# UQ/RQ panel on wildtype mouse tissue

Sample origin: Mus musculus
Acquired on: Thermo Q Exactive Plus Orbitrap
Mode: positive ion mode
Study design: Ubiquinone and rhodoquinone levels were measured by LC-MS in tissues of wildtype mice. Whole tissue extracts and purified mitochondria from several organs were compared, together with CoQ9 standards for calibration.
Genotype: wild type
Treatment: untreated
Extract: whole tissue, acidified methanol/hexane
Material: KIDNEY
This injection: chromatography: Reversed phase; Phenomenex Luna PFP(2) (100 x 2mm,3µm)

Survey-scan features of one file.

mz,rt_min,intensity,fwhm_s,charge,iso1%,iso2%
785.487,11.31,9.4e4,1,-,-,-
798.532,11.31,1.1e5,0,-,-,-
860.527,11.31,1.1e5,10,-,-,-
943.482,11.31,6.3e4,12,-,-,-
747.563,11.31,2.2e5,2,-,-,-
907.508,11.32,5.7e4,1,-,-,-
801.700,11.32,7.0e4,1,-,-,-
866.462,11.32,5.8e4,2,-,-,-
914.580,11.32,7.0e4,1,-,-,-
846.518,11.33,7.8e4,4,-,-,-
852.542,11.33,6.5e4,5,-,-,-
797.575,11.33,1.4e5,1,-,-,-
814.651,11.33,1.0e5,2,-,-,-
785.489,11.34,9.2e4,1,-,-,-
943.494,11.34,6.8e4,2,-,-,-
854.574,11.34,1.0e5,8,-,-,-
781.562,11.34,8.9e4,2,-,-,-
801.678,11.34,5.9e4,2,-,-,-
966.507,11.34,5.9e4,3,-,-,-
799.528,11.35,6.5e4,8,-,-,-
701.411,11.35,6.2e4,5,-,-,-
815.710,11.35,1.7e5,3,-,-,-
814.660,11.36,9.1e4,1,-,-,-
742.636,11.36,6.2e4,3,-,-,-
785.577,11.36,1.3e5,4,-,-,-
763.514,11.36,1.7e5,6,-,-,-
803.496,11.36,6.1e4,2,-,-,-
866.443,11.37,7.4e4,6,-,-,-
797.574,11.37,1.5e5,4,-,-,-
757.551,11.37,7.3e4,16,-,-,-
864.574,11.37,5.9e4,3,1,54,-
863.555,11.38,7.5e4,8,-,-,-
884.534,11.38,7.5e4,6,-,-,-
852.549,11.38,6.3e4,2,-,-,-
815.685,11.39,1.5e5,3,-,-,-
907.500,11.39,7.0e4,4,-,-,-
850.497,11.39,6.5e4,5,-,-,-
858.507,11.39,7.7e4,4,-,-,-
927.510,11.39,6.2e4,14,-,-,-
747.562,11.39,2.1e5,1,-,-,-
781.563,11.39,9.9e4,2,-,-,-
814.655,11.39,8.8e4,4,-,-,-
801.700,11.40,7.0e4,1,-,-,-
882.494,11.41,6.4e4,3,-,-,-
785.577,11.41,1.1e5,3,-,-,-
747.563,11.42,2.1e5,1,-,-,-
943.485,11.42,8.2e4,7,-,-,-
818.572,11.42,7.0e4,2,-,-,-
907.510,11.42,6.1e4,2,-,-,-
801.678,11.42,6.2e4,4,-,-,-
785.488,11.42,9.9e4,1,-,-,-
884.534,11.43,7.9e4,4,-,-,-
834.613,11.43,2.7e5,1,-,-,-
860.527,11.43,8.2e4,2,-,-,-
815.711,11.44,1.7e5,3,-,-,-
814.663,11.44,7.2e4,1,-,-,-
914.584,11.44,6.0e4,1,-,-,-
854.573,11.44,9.8e4,4,-,-,-
855.545,11.44,6.2e4,1,-,-,-
846.519,11.44,6.1e4,4,-,-,-
799.517,11.45,5.9e4,2,-,-,-
785.488,11.45,1.1e5,1,-,-,-
834.586,11.45,2.9e5,17,-,-,-
882.500,11.46,7.3e4,15,-,-,-
949.519,11.46,7.4e4,3,-,-,-
957.523,11.46,7.2e4,7,-,-,-
815.710,11.46,1.6e5,1,-,-,-
966.500,11.47,6.7e4,8,-,-,-
834.613,11.47,2.6e5,1,-,-,-
850.488,11.48,6.2e4,1,-,-,-
801.702,11.48,6.6e4,1,-,-,-
